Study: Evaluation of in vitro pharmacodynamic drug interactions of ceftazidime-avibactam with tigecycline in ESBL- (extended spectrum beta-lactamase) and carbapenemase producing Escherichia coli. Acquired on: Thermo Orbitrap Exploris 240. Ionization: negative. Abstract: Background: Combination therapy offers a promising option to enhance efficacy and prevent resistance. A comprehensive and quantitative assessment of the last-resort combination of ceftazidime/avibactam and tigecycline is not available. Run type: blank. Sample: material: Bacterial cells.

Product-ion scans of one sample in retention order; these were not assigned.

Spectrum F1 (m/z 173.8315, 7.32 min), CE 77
41.0907;0.142
96.9083;0.144
173.8318;1.000

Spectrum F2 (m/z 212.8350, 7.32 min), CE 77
114.9365;1.000
123.9023;0.379
126.1428;0.079
212.8353;0.106

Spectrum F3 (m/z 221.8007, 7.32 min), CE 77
123.9023;1.000
221.8008;0.166

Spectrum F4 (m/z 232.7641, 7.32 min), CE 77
59.0139;0.049
132.8681;0.720
134.8656;1.000
232.7644;0.083

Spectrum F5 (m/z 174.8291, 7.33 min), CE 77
48.4394;0.023
52.1713;0.023
52.2550;0.022
59.0141;0.028
89.3151;0.024
138.7752;0.025
150.6919;0.026
174.8288;1.000

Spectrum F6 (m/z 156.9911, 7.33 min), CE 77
59.0140;1.000
112.9227;0.296

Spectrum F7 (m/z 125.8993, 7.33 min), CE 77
69.9769;0.018
87.0849;0.016
123.9977;0.015
125.9000;1.000

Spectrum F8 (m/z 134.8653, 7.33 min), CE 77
134.8309;0.005
134.8377;0.008
134.8657;1.000
134.8869;0.008
134.8925;0.008

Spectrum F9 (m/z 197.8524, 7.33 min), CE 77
61.9885;1.000

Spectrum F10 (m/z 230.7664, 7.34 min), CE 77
132.8681;1.000
230.7670;0.042

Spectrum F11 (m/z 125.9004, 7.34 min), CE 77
53.4807;0.017
60.8354;0.016
88.2527;0.019
92.9155;0.020
125.9000;1.000

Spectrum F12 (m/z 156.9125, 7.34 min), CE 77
59.0140;1.000
112.9228;0.307
